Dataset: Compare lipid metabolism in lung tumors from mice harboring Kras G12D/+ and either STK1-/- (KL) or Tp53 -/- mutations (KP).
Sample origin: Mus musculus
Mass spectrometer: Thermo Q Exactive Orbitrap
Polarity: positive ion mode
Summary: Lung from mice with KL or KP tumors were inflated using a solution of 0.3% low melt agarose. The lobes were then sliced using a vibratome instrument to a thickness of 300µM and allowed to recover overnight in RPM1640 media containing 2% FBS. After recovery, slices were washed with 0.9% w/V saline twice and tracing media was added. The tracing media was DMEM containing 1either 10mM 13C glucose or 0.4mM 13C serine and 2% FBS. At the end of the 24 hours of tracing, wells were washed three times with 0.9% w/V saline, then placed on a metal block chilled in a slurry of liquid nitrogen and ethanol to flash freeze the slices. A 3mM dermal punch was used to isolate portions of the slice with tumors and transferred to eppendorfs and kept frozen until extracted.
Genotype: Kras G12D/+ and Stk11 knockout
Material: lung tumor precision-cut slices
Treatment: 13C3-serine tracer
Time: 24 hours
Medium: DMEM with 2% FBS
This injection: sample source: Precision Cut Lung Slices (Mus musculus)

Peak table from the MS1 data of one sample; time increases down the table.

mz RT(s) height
885.804 793 8.0e5
791.695 793 6.0e5
807.664 793 5.8e5
914.663 793 3.5e6
974.751 793 2.6e6
587.548 793 1.3e6
1341.898 793 1.1e6
926.789 794 2.9e6
872.615 794 2.1e6
978.750 794 1.0e6
1024.756 794 7.9e5
844.605 794 7.9e5
941.699 794 7.3e5
625.519 795 6.7e6
772.621 795 6.1e6
620.597 795 1.7e6
681.485 795 9.4e5
622.603 795 8.7e5
875.710 795 6.4e5
702.588 795 5.8e5
611.560 795 2.8e6
960.734 795 2.5e6
802.572 795 1.8e6
672.555 795 9.9e5
800.617 795 6.8e5
825.683 796 6.5e6
618.545 796 5.7e6
665.511 796 5.5e6
806.603 796 2.3e6
651.553 796 1.3e6
768.689 796 5.6e5
664.623 796 5.1e6
710.571 796 4.1e6
698.255 796 3.6e6
1000.758 796 1.2e6
621.601 796 9.8e5
674.534 796 8.0e5
942.703 796 5.6e5
793.701 797 2.8e6
1136.803 797 2.6e6
925.725 797 2.6e6
806.647 797 2.2e6
961.738 797 1.6e6
666.545 797 1.4e6
1098.773 797 1.0e6
613.519 797 8.8e5
843.717 797 7.2e5
598.540 798 6.4e6
563.503 798 6.3e6
641.511 798 5.0e6
775.668 798 3.0e6
608.527 798 1.3e6
626.572 798 1.1e6
604.602 798 1.1e6
657.485 798 9.4e5
582.582 798 7.5e5
628.529 798 6.1e5
621.485 798 5.9e5
581.514 798 5.9e5
619.529 798 6.3e6
766.655 798 5.2e6
617.533 798 2.5e6
767.686 798 9.7e5
602.565 798 5.8e5
745.621 799 1.3e6
648.555 799 9.7e5
540.535 799 7.9e5
877.784 799 6.9e5
622.614 799 6.1e5
732.590 799 5.7e6
1074.773 799 2.2e6
846.636 799 2.2e6
632.597 799 1.2e6
650.535 799 9.5e5
614.586 799 8.4e5
902.758 799 7.9e5
673.591 799 7.8e5
826.570 799 6.1e5
829.650 799 5.9e5
686.571 800 5.8e6
718.609 800 1.6e6
682.633 800 9.6e5
903.762 800 8.1e5
695.573 800 8.0e5
651.536 800 7.6e5
1521.228 800 8.7e5
792.670 801 7.1e6
801.685 801 5.1e6
850.667 801 2.3e6
832.663 801 1.4e6
648.629 801 1.2e6
828.646 801 9.9e5
1574.329 801 3.6e6
808.621 801 5.6e5
630.618 802 1.5e6
1562.302 802 7.0e5
1637.333 802 5.8e5
630.545 802 1.3e6
1533.262 802 7.7e5
669.544 802 7.4e5
819.647 802 6.8e5
831.606 803 1.1e6
1587.315 803 6.7e5
824.746 803 3.0e6
830.606 803 1.3e6
748.586 803 1.1e6
1679.340 804 9.4e5
1624.348 804 8.9e5
1573.259 804 8.2e5
631.548 804 5.8e5
1595.278 804 5.5e5
576.571 804 3.8e6
1547.245 804 2.5e6
1635.417 804 1.7e6
1575.274 804 8.6e5
821.733 804 7.5e5
872.734 804 6.4e5
833.156 804 6.2e5
594.581 805 3.2e6
1603.306 805 1.2e6
1648.342 805 1.0e6
1050.773 805 8.3e5
1638.854 805 7.1e5
1638.349 805 1.0e6
1545.229 805 9.1e5
1520.218 805 8.9e5
1681.346 805 7.4e5
825.748 805 7.1e5
852.646 806 2.1e6
618.545 806 2.1e6
1593.267 806 1.2e6
1605.314 806 9.5e5
1242.508 806 7.4e5
799.639 806 5.6e5
851.639 807 2.4e6
1637.850 807 9.9e5
525.487 807 9.3e5
1026.773 807 9.1e5
1278.352 807 8.7e5
1519.213 807 6.6e5
824.614 807 4.7e6
756.589 807 2.4e6
812.617 807 9.4e5
796.584 807 8.1e5
785.651 807 7.7e5
542.514 807 7.3e5
1574.264 807 7.3e5
834.600 807 6.2e5
776.560 807 5.7e5
867.666 808 6.5e6
848.650 808 2.4e6
794.643 808 8.2e5
1280.351 808 7.3e5
695.573 808 6.5e5
648.556 808 1.6e6
1027.776 808 6.0e5
793.571 808 5.8e5
626.635 809 1.3e6
838.676 809 1.3e6
902.758 809 9.1e5
644.561 809 8.4e5
606.544 809 7.9e5
649.623 810 1.4e6
608.624 810 1.1e6
1276.354 810 8.6e5
806.607 810 4.7e6
846.753 810 4.3e6
1277.353 810 1.1e6
599.543 810 9.5e5
888.645 810 8.7e5
994.826 810 6.7e5
840.572 810 5.6e5
1155.047 811 7.0e6
850.767 811 4.1e6
629.571 811 2.2e6
874.669 811 1.9e6
859.798 811 7.9e5
782.606 811 4.3e6
774.600 811 4.0e6
600.555 811 1.8e6
753.562 811 1.0e6
667.482 811 1.0e6
758.605 811 7.5e5
860.802 811 7.4e5
594.544 811 7.1e5
784.583 811 6.2e5
598.540 812 2.0e6
624.556 812 1.9e6
800.653 812 4.2e6
851.771 812 1.5e6
848.761 812 1.4e6
836.697 812 5.6e5
589.518 813 1.3e6
826.658 813 1.3e6
1138.818 813 1.0e6
839.634 813 9.3e5
861.804 813 9.0e5
863.810 813 7.5e5
784.612 813 7.0e5
1629.324 813 5.9e5
